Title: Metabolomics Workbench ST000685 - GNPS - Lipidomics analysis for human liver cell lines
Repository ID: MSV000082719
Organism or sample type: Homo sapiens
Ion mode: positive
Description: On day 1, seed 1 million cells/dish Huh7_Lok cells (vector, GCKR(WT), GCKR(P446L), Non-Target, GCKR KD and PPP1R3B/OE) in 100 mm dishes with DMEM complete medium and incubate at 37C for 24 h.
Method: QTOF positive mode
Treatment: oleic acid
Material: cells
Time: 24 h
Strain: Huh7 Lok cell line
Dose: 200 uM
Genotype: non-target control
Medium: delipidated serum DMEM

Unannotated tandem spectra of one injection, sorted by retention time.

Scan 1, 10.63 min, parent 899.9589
[573.4933] 5
[575.4993] 13
[576.5068] 19
[577.5185] 27
[599.5081] 9
[600.5051] 14
[601.5144] 32
[602.5209] 5
[603.5311] 25
[616.6348] 7
[617.5327] 5
[625.5164] 5
[628.5333] 10
[629.5319] 6
[881.7604] 100
[882.7874] 9
[883.7744] 7
[899.9597] 6

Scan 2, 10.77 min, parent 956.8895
[339.2880] 8
[340.2918] 7
[578.5212] 8
[579.5242] 6
[603.5319] 18
[604.5364] 53
[605.5394] 49
[628.5365] 20
[629.5404] 25
[630.5523] 12
[631.5605] 32
[632.5675] 74
[633.5714] 82
[655.5627] 23
[656.5676] 81
[657.5714] 100
[921.8150] 19
[939.8270] 78

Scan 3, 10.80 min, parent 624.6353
[88.1124] 19
[284.3316] 6
[312.3614] 5
[340.3919] 5
[537.5307] 4
[564.6437] 100
[624.6399] 54

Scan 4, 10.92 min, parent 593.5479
[95.0859] 1
[309.3261] 13
[310.3098] 35
[327.3373] 12
[591.6874] 2
[593.5474] 100

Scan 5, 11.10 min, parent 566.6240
[281.2940] 11
[282.2760] 23
[282.2971] 9
[282.3128] 23
[283.2812] 25
[299.3061] 15
[300.3037] 15
[309.3230] 7
[310.3105] 27
[310.3253] 16
[310.3459] 3
[311.3130] 34
[327.3364] 5
[328.3572] 80
[352.3950] 3
[356.3869] 20
[520.5784] 20
[566.6187] 100

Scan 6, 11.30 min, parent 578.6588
[266.2542] 1
[301.1392] 13
[578.6599] 100

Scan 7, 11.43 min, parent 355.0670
[73.0473] 7
[80.9482] 2
[88.1155] 11
[104.0794] 5
[128.9563] 6
[130.9416] 12
[165.0705] 10
[186.9963] 11
[250.9641] 8
[266.9958] 22
[268.9746] 9
[285.0063] 9
[294.8732] 18
[295.2260] 5
[355.0684] 100

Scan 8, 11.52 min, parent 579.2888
[301.1404] 100
[579.2899] 11

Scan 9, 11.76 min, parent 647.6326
[57.0386] 1
[57.0790] 1
[71.0868] 1
[85.1016] 2
[149.1347] 1
[239.2704] 1
[441.2883] 1
[441.3034] 1
[531.4358] 1
[587.2690] 1
[588.0097] 1
[647.6306] 100

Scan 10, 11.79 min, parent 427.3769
[71.0891] 8
[88.1088] 5
[105.0290] 6
[121.0988] 10
[139.1107] 16
[149.0232] 21
[149.0842] 7
[181.0854] 7
[185.1163] 100
[203.1266] 25
[226.9944] 5
[233.1897] 5
[262.9773] 22
[297.2427] 20
[315.2546] 21
[344.9851] 48
[384.3694] 6
[427.3803] 100

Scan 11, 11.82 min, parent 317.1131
[196.9447] 3
[222.8772] 3
[227.1653] 3
[229.1105] 2
[231.9604] 1
[231.9748] 3
[256.9637] 21
[256.9883] 2
[257.2433] 2
[271.2046] 2
[274.9759] 4
[299.1511] 1
[299.1615] 3
[317.1140] 100

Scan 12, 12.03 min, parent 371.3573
[73.0478] 11
[101.0590] 5
[111.0432] 6
[129.0538] 27
[147.0646] 9
[241.1772] 6
[250.9684] 9
[259.1888] 6
[265.0190] 4
[266.9984] 49
[268.2626] 5
[268.9762] 7
[281.0507] 8
[285.0079] 14
[355.0685] 66
[355.2177] 4
[356.0710] 7
[371.3577] 100

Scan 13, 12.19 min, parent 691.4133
[301.1404] 36
[413.2656] 100
[691.4177] 32
